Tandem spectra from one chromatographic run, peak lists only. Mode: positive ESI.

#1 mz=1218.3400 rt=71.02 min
609.8226	999
608.8850	494
610.7385	466

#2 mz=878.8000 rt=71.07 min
578.6923	999
579.6365	965
605.6786	403
604.7081	354
577.6941	320
861.9568	302
603.6630	87
607.6739	64
606.6964	58
580.3394	54
576.6793	42

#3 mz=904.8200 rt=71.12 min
605.6088	999
604.6608	928
887.9275	339
603.7041	286
633.6520	49
886.8259	40

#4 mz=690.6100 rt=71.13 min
370.3926	999
673.7687	918
672.7958	782
371.3977	678
369.3760	345
671.8710	150
632.7747	134
284.2979	116
630.7116	111
549.6744	109
366.3569	104
654.8408	86
655.8724	69
340.4223	60
661.8127	54
662.9864	54
590.6592	50
646.8085	49

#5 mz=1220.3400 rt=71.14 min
610.6750	999
609.6714	678
611.6782	659
612.6816	176
608.6679	166

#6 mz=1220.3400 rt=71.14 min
610.8116	999
611.7770	683
609.8536	661
612.7665	171
608.8617	168

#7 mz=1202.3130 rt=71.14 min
608.6674	999
594.6525	964
352.3922	143
296.3299	109
576.6421	69
590.6578	67
282.3148	59

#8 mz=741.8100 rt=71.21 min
610.6746	999
609.6718	387
132.1378	168
713.6774	84
139.0383	69
133.1411	60
608.6687	55
167.0699	44

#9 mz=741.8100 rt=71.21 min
610.8154	999
609.8873	383
608.8816	49

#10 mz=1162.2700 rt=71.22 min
609.6708	999
553.6091	939
610.6744	557
552.6057	553
608.6671	456
554.6122	434
581.6395	92
580.6371	46
296.3301	44
582.6436	43

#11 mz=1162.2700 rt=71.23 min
609.8168	999
553.7325	773
610.7804	530
608.8176	448
552.7465	422
554.7040	346
581.7736	82
582.7469	50
580.7550	41

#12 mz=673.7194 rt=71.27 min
655.8162	999
463.5374	156
505.6702	136
519.7234	135
547.6749	135
561.7548	134
589.7900	131
491.5856	120
421.5067	110
603.7375	109
533.6628	107
617.7690	99
654.8851	96
365.4394	93
435.5253	89
379.4487	83
351.4208	79
575.7997	70

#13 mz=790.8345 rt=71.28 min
184.0729	999
185.0765	158
186.0770	61
123.1164	40

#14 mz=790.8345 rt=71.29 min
755.9344	999
605.6650	367
773.9277	285
772.9597	242
737.9362	106
184.0342	61
755.1160	54
716.9298	51
771.9554	49
649.7011	44

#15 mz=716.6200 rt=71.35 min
370.4022	999
371.3880	547
699.7206	416
698.8416	411
369.3881	403
697.8745	357
575.7084	206
658.7476	61
656.7644	52
518.8312	41
686.9354	41

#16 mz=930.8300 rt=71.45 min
913.9407	999
631.6669	262
630.6832	258
629.6674	228
913.0306	182
628.6658	160
606.6761	139
895.9792	124
607.6667	114
605.6884	110
657.7122	91
604.6855	73
633.6838	73
656.7100	68
603.6705	68
578.6509	64
632.7013	62
579.6301	55

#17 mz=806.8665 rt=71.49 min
184.0727	999
437.1432	264
438.1463	175
788.8636	68
640.6697	67
217.1200	45
185.0763	43

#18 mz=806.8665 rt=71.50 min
789.0144	999
789.9330	840
771.9569	560
437.3065	253
438.3123	224
184.1187	194
730.9727	141
640.8934	117
771.0542	102
754.0194	101
746.7844	91
748.7437	84
747.7472	69
731.8551	68
535.6716	55
761.0664	54
751.8647	48
553.0342	48

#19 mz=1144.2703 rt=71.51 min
1126.3320	999
892.6709	427
891.7031	382
1084.2118	348
608.9438	266
1127.2976	250
536.8199	139
1056.5414	131
1110.2604	128
938.3369	118
1101.6139	96
977.1515	93
1094.2961	89
1032.2162	87
1086.3176	82
1012.2008	80
1085.3607	79
517.5797	74

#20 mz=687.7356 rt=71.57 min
669.8472	999
631.8203	128
561.7258	124
505.6644	119
589.8232	118
435.5168	118
617.8312	114
463.5423	110
432.3571	109
547.7537	104
603.8389	103
533.6796	94
431.2833	93
519.7037	92
351.4329	92
491.6679	91
575.8246	88
670.8572	82

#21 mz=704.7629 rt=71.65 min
687.8499	999
686.8621	742
284.3425	433
380.4629	271
184.1298	192
685.9597	152
669.8408	106
668.9410	77
644.7778	70
563.7277	64
646.8511	50
392.4019	48

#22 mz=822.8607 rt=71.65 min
184.0725	999
549.4861	57
115.0747	55
191.1059	49

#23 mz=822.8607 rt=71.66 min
549.5725	999
551.5756	717
523.5543	538
577.6126	483
804.9094	456
805.8848	210
184.0433	176
770.0063	84
787.9598	83
521.5975	67
766.9080	59
750.9810	51
757.9501	46
764.8969	45

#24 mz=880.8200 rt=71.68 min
579.6624	999
581.6607	793
578.6954	783
580.6448	762
607.6687	723
606.6941	602
577.6944	232
863.9709	226
605.7141	155
552.6682	103
553.6417	91
863.0291	85
551.6393	50

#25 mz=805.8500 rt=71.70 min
787.8950	999
788.9125	454
770.9884	370
437.2924	275
184.0771	272
749.9536	123
746.2147	117
506.7071	101
769.9089	86
693.0271	64
771.8918	63
773.9476	61
553.5259	60
189.1561	59
577.7820	58
731.9576	56
752.9434	48
549.8063	47

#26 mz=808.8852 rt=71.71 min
184.0726	999
201.1259	74
246.1841	69

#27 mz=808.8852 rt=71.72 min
790.9580	999
753.7947	186
184.0593	154
791.8971	133
774.0144	125
749.6777	108
772.9216	100

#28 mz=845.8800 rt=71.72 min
184.0725	999
185.0761	107
123.1168	48
124.9997	48
827.8817	47
109.1011	41

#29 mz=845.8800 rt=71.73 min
828.0312	999
828.9995	219
811.0621	146
810.0045	142
184.0655	99
789.9788	76
786.0049	71
561.7368	69
788.0457	67
814.0154	57
812.2124	56
589.8347	53

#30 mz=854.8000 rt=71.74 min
581.6396	999
580.6746	875
552.6535	639
553.6110	626
579.7117	232
551.6706	202
836.9910	53

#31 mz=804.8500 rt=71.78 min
786.8907	999
787.8843	508
184.0274	354
769.8998	314
691.8241	214
768.8680	119
536.7674	105
772.8856	85
538.5928	82
746.7701	82
744.8865	81
437.3121	76
758.9381	70
748.9673	69
510.6675	62
619.6779	56
436.6834	56
663.7603	53

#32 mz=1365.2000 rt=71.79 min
1347.6396	999
762.7618	657
1346.7284	565
754.7984	560
1329.3342	400
738.7721	372
737.8324	337
740.7670	333
790.8417	330
782.8773	316
736.7330	268
753.8085	240
756.4700	230
1305.4911	203
1348.4635	199
776.4893	183
758.7939	176
1069.2471	175

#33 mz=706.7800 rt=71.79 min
184.0727	999
706.7848	495
356.3874	256
300.3252	85
328.3558	69
282.3153	46

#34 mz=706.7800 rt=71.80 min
689.8628	999
688.9362	322
184.0672	110
687.9996	64
671.8292	53
300.3756	47
340.4160	46
341.3919	43

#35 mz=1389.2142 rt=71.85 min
1372.5815	999
762.8951	973
1371.3020	715
765.8555	712
784.9358	685
764.9175	600
783.9596	530
750.8514	504
1330.3644	468
1358.6682	465
778.9573	413
763.5817	368
786.8983	366
782.9305	362
756.9296	339
754.7372	331
797.8910	329
780.9115	328

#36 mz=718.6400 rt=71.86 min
370.3731	999
371.3615	592
369.3508	450
577.7094	399
701.7506	292
700.9086	176
700.0077	144
340.3622	90
351.3252	49
184.1587	42

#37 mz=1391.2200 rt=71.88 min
1373.4877	999
764.7499	568
784.8549	454
766.8317	393
756.8347	346
782.7191	320
754.8306	318
1355.4209	265
1372.5386	230
1331.4348	215
765.8019	215
755.9194	209
780.8733	208
781.7623	204
814.7653	189
763.8704	186
808.6387	182
1333.4323	171

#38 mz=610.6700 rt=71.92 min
591.9542	999
592.9844	62

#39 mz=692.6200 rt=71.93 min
675.8177	999
370.4324	389
674.8121	296
369.4080	203

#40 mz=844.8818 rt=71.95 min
826.9581	999
827.9772	660
184.0070	235
788.9133	179
810.0529	164
813.1597	112
784.9374	106
787.0155	97
576.7919	69
809.0776	69
659.7163	68
799.0619	59
606.6257	55
560.8247	54
520.7382	50
785.8502	41
578.6731	41

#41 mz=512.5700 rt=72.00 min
358.3942	999
357.3911	939
356.3875	214
340.3844	64
339.3795	61

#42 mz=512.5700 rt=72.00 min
359.0500	999
495.5104	261
494.4210	257
327.3375	56

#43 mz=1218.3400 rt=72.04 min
609.6714	999
608.6680	493
610.6750	493

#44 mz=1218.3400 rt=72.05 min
609.7500	999
610.7136	518
608.7822	501

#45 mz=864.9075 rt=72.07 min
591.6356	999
565.6074	728
577.5815	612
563.6935	571
846.9956	463
579.7253	401
847.8873	280
551.5898	239
595.7724	190
830.0626	114
605.7483	112
800.0007	91
594.8477	88
593.7329	83
812.0837	78
846.1298	76
757.8621	66
564.6516	65

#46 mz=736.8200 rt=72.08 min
719.8740	999
719.0001	306
356.4217	104
680.9302	57

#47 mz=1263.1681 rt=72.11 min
1246.4634	999
653.7490	683
652.6331	589
639.7260	339
681.7780	288
1204.3451	262
1247.3593	218
680.7400	217
1234.0957	164
1205.3595	154
1206.4058	134
604.6111	125
1235.1877	123
638.7683	123
949.1210	115
1136.7716	105
1202.1312	104
1232.2843	104

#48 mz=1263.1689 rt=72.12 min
652.7058	999
1245.4459	846
680.7338	801
1246.4180	276
653.8146	236
638.5089	233
613.6970	174
625.6359	157
658.7072	138
1233.0497	135
639.7140	129
651.6899	122
1155.3259	119
605.9706	102
665.7137	92
1111.4769	91
561.6871	89
637.7126	89

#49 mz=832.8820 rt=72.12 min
184.0728	999
267.2682	147
814.8745	92
185.0768	83
97.1012	64
239.2375	62
109.1010	49
323.3291	47

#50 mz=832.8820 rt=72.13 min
797.9873	999
814.9358	305
815.9441	265
779.9716	116
758.9847	70
796.9878	58
355.1547	46

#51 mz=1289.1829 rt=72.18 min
1271.3540	999
682.7260	455
681.7664	441
652.7595	410
683.7848	351
907.6970	346
680.8143	317
678.6788	274
1230.1252	232
487.2856	207
654.6252	199
1272.3182	195
684.6359	182
1244.5704	158
653.7754	157
1257.3289	147
1171.2997	144
650.6704	139

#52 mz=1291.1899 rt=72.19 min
680.5719	999
708.6093	195
1160.6849	102
300.3225	69
1245.3578	57
612.8342	56
531.5611	50
585.7094	49
260.8725	48
1064.9646	48
405.6582	46
524.4532	45
671.0107	44
930.8608	44
872.1483	44
854.8245	44
745.9283	42
520.2547	42

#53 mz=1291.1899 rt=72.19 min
680.7427	999
708.7478	204
1273.4144	155
694.7815	100
681.6798	41

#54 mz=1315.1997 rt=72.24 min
680.7374	999
706.9006	517
1297.5178	481
737.9031	349
707.9974	240
708.8483	216
712.7284	205
766.8289	203
738.8057	174
739.8094	164
666.7508	147
678.7451	146
710.8341	142
753.8800	134
755.1263	115
1255.4088	115
688.6940	110
694.6246	107

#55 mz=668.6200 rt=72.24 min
142.0588	999
575.9083	856
469.1015	805
204.7661	800
261.0315	730
96.1345	704
207.0931	701
474.5013	690
475.4105	690
133.8969	687
246.9648	671
200.9581	670
542.2912	643
225.1832	637
230.0605	577

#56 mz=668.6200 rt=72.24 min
370.3944	999
371.4228	619
369.4112	356
650.8419	142
651.6790	117
633.7085	48
311.3547	47
650.1977	42
578.7534	40

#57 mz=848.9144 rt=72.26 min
831.9460	999
549.5245	888
831.0336	562
575.6236	550
577.6118	548
814.0255	444
551.6062	194
603.6974	137
796.0804	115
184.0571	102
813.1038	90
830.3936	62
547.7416	54
576.6686	53
817.0132	52
774.0242	51
579.6920	49
789.0066	45

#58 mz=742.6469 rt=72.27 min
611.8013	999
610.8146	553
724.8430	266
609.7982	204
474.5793	172
601.7326	101
725.9083	89
724.0312	84
502.7027	50
684.7288	46
558.7164	41

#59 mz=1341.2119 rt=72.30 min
735.1343	999
739.8224	870
1324.3776	814
737.9080	688
737.0355	642
765.8157	552
763.0535	537
1282.6423	415
1090.3323	328
753.9885	277
739.1356	266
1268.4495	264
736.2841	262
608.7215	254
1325.2065	251
1306.2439	249
1102.2203	225
716.7459	223

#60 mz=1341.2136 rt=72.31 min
734.7289	999
738.7673	840
1323.4965	774
736.8177	706
737.8298	639
765.8981	596
764.7961	585
766.8715	500
706.8757	403
1305.4844	316
754.8783	203
981.0974	203
735.7280	202
740.0317	188
1328.8018	177
1281.5179	176
716.6221	159
1283.5223	158

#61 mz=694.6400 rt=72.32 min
356.3877	999
357.3915	632
566.6182	370
282.3144	226
338.3757	226
596.6157	209
95.0847	136
369.3498	125
339.3822	121
352.3937	114
633.0430	107
106.8937	100
184.0740	99
124.0959	99
112.9203	98
99.9839	94
220.9481	94
373.8805	90

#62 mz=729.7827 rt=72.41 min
711.8959	999
702.9314	204
673.8506	139
561.6429	112
533.7582	112
505.6608	111
645.8077	110
617.8047	102
463.6616	102
712.8313	101
575.7517	98
589.7529	97
631.9015	95
659.9330	92
710.8978	90
603.8428	88
435.5110	84
393.4651	84

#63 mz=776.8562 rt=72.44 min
759.9644	999
759.0792	399
392.3774	68

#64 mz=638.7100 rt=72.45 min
620.0258	999
353.6527	98
620.9965	48

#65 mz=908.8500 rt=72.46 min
607.6637	999
606.6922	796
608.6588	353
609.6661	342
635.7109	275
605.6954	234
634.7058	204
579.6422	187
891.9448	144
578.6382	129
580.6484	113
581.6593	92
891.0184	65
633.7108	47
552.6312	44
577.6194	43

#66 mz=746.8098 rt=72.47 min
729.8949	999
605.6835	897
728.8608	724
184.0429	360
711.8822	132
710.9174	75
688.7432	60
716.9274	59
717.9731	47
604.7643	46
686.8571	44
520.7909	41

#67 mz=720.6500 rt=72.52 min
184.0724	999
338.3769	129
356.3862	120
300.3246	95
109.1009	60
590.6154	59
352.3563	47
354.3722	40

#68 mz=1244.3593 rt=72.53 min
637.7029	999
608.6675	936
636.6984	935
609.6710	909
352.3924	233
296.3302	164
324.3613	128
353.3956	104
619.6933	75
618.6879	70
590.6590	66
591.6609	64
297.3333	45
325.3642	41

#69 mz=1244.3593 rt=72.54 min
637.8384	999
636.8696	966
608.8594	922
609.8080	845

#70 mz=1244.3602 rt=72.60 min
636.6992	999
608.6681	967
352.3926	198
296.3305	116
324.3617	105
618.6889	85
590.6588	77

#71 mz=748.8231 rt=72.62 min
731.9103	999
730.8442	602
381.3515	469
364.3174	251
184.0834	147
385.3529	91
607.6603	81
300.3552	65
688.6125	51
370.4167	48
713.8590	45
712.7975	42

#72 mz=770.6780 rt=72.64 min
369.4137	999
638.8649	598
639.8656	459
753.8429	314
752.9706	225
637.8641	153
629.7151	111
751.9427	89

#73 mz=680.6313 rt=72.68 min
590.7704	999
492.6595	819
662.6386	692
369.3977	671
663.6523	443
520.7947	314
356.4185	254
624.6727	153
620.8082	151
522.7180	112
606.7551	105
576.7650	90
324.3682	82
604.7599	71
592.6288	62
493.5200	58
622.7371	50
625.7056	47

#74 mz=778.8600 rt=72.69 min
761.9243	999
761.0018	248
392.3063	83
760.1823	68
356.4040	57
743.8260	44

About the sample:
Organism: Homo sapiens
Acquired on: LTQ Orbitrap Velos
Preparation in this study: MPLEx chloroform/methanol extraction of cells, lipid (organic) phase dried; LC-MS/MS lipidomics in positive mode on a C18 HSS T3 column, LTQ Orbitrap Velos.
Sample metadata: treatment: mock infection (control); method: lipidomics LC-MS/MS, HSST3 column, positive mode; time: 48 h; material: primary lung fibroblasts
Title: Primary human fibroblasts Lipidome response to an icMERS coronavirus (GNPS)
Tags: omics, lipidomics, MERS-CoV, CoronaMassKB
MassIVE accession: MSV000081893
